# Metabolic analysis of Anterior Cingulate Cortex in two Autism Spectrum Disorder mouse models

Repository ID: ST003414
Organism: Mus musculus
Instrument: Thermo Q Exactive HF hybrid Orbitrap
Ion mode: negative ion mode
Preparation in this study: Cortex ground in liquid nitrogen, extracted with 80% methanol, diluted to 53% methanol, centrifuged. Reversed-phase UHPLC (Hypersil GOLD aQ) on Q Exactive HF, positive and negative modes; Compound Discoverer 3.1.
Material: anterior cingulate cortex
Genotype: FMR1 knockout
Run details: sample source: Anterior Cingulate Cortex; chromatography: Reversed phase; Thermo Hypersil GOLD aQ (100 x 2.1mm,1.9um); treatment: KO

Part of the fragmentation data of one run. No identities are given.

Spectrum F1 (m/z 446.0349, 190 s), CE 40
msms <- data.frame(mz = c(135.0317, 136.0350, 267.0739, 268.0759, 302.2755, 302.3087, 386.0172),
  intensity = c(999, 239, 286, 332, 278, 207, 311))

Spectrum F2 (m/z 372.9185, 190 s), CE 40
msms <- data.frame(mz = c(59.0140, 80.9237, 80.9675, 115.9205, 172.9587, 174.9346, 244.1362),
  intensity = c(999, 146, 130, 201, 164, 191, 142))

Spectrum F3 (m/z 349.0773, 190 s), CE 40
msms <- data.frame(mz = c(75.0645, 118.8886, 133.8432, 135.0317, 172.9418, 208.8268, 222.0242, 267.0743),
  intensity = c(29, 34, 36, 999, 32, 33, 35, 680))

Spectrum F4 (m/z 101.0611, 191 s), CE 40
msms <- data.frame(mz = c(99.9262, 100.9265, 100.9342, 101.0611),
  intensity = c(999, 599, 308, 986))

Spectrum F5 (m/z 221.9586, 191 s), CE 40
msms <- data.frame(mz = c(59.0140, 83.0428, 140.0365, 177.9681),
  intensity = c(999, 79, 68, 515))

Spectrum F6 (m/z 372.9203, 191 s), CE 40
msms <- data.frame(mz = c(59.0140, 115.9214, 202.9709, 236.9738, 266.9821),
  intensity = c(999, 223, 219, 222, 186))

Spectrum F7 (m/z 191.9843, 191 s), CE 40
msms <- data.frame(mz = c(53.9977, 57.9656, 59.0140, 90.9239, 107.9267, 174.9013),
  intensity = c(14, 16, 999, 21, 78, 20))

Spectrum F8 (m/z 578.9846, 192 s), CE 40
msms <- data.frame(mz = c(51.7940, 77.2137, 80.1223, 109.7286, 115.6174, 123.2928, 172.4749, 220.5965, 417.6878),
  intensity = c(782, 876, 856, 999, 944, 870, 997, 942, 818))

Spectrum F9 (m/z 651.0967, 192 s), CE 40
msms <- data.frame(mz = c(156.8947, 172.9518, 233.2215, 240.0566, 271.1710),
  intensity = c(902, 948, 877, 858, 999))

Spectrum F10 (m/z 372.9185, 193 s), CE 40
msms <- data.frame(mz = c(59.0141, 133.0145, 136.1069, 174.9332, 221.8548, 243.9122, 243.9433),
  intensity = c(999, 175, 204, 267, 212, 201, 212))

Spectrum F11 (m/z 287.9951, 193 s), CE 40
msms <- data.frame(mz = c(59.0140, 76.9481, 116.0184, 202.9536, 287.9952),
  intensity = c(999, 75, 72, 82, 70))

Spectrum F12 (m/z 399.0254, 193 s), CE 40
msms <- data.frame(mz = c(61.9688, 154.9896, 177.1910, 399.0234),
  intensity = c(912, 848, 939, 999))

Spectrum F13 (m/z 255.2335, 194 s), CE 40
msms <- data.frame(mz = c(255.1720, 255.2337, 255.2974, 255.3106),
  intensity = c(7, 999, 6, 9))

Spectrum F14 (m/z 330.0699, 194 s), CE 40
msms <- data.frame(mz = c(56.2252, 66.6479, 79.3335, 94.3960, 172.9491, 299.2123, 302.2810),
  intensity = c(309, 425, 316, 409, 416, 397, 999))

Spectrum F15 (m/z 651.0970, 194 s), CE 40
msms <- data.frame(mz = c(55.2537, 69.6707, 82.0443, 91.1200, 149.1264),
  intensity = c(999, 718, 827, 850, 846))

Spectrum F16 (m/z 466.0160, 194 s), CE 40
msms <- data.frame(mz = c(50.5880, 52.1209, 53.5133, 76.3688, 89.5141, 135.0319, 139.7077, 171.3669, 178.4884, 215.4814, 285.6865, 384.0119),
  intensity = c(337, 323, 310, 312, 313, 999, 443, 423, 386, 352, 382, 503))

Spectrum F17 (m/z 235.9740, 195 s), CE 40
msms <- data.frame(mz = c(59.0140, 60.0174, 191.9845, 208.9510, 235.9741),
  intensity = c(999, 17, 76, 31, 50))

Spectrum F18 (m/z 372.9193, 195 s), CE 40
msms <- data.frame(mz = c(52.0887, 54.8100, 59.0141, 65.5242, 70.4629, 114.1773, 220.3392),
  intensity = c(157, 158, 999, 164, 161, 197, 175))

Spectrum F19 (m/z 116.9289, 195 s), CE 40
msms <- data.frame(mz = c(99.9261, 100.9263, 116.9288),
  intensity = c(332, 19, 999))

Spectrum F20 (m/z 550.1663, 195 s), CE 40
msms <- data.frame(mz = c(70.0345, 97.8787, 135.0316, 150.0431, 185.1239, 267.0739, 302.2841, 471.0975, 527.4241),
  intensity = c(284, 290, 631, 493, 290, 419, 999, 414, 355))

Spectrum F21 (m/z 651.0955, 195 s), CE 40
msms <- data.frame(mz = c(56.7154, 84.6321, 146.6230, 200.8381, 297.4577, 302.2865),
  intensity = c(430, 433, 405, 448, 425, 999))

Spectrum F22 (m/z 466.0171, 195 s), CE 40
msms <- data.frame(mz = c(135.0316, 172.9411, 206.0970, 373.7194, 379.1136, 384.0111),
  intensity = c(861, 544, 445, 561, 575, 999))

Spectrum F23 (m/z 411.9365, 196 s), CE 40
msms <- data.frame(mz = c(59.0140, 99.9254, 116.9291, 234.9770, 235.9731, 302.2922, 357.9496),
  intensity = c(999, 154, 416, 240, 617, 203, 170))

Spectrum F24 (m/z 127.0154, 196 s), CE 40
msms <- data.frame(mz = c(53.2405, 56.5187, 59.8746, 60.0081, 90.2154, 114.0193),
  intensity = c(847, 732, 792, 769, 999, 753))

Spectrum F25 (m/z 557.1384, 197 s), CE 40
msms <- data.frame(mz = c(75.9958, 83.9039, 91.1071, 135.0324, 142.1567, 210.8065, 267.0745, 557.1399),
  intensity = c(298, 228, 229, 919, 244, 248, 999, 350))

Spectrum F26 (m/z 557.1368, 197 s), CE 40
msms <- data.frame(mz = c(135.0317, 172.9463, 223.0444, 267.0742),
  intensity = c(999, 339, 303, 535))

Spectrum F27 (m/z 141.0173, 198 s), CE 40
msms <- data.frame(mz = c(57.0192, 59.0140, 80.9626),
  intensity = c(106, 999, 111))

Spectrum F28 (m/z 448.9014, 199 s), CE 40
msms <- data.frame(mz = c(54.6548, 64.3360, 73.7254, 107.5174, 302.2843, 410.9062),
  intensity = c(435, 463, 413, 448, 999, 423))

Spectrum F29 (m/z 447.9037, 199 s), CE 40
msms <- data.frame(mz = c(57.5608, 57.9525, 59.9756, 119.8141, 126.4402, 132.7064, 134.5734, 162.8217, 178.2371, 188.3126),
  intensity = c(679, 781, 756, 739, 681, 858, 999, 664, 697, 721))

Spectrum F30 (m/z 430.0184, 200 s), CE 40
msms <- data.frame(mz = c(135.0313, 267.0743, 302.2921, 384.0146),
  intensity = c(999, 263, 521, 242))
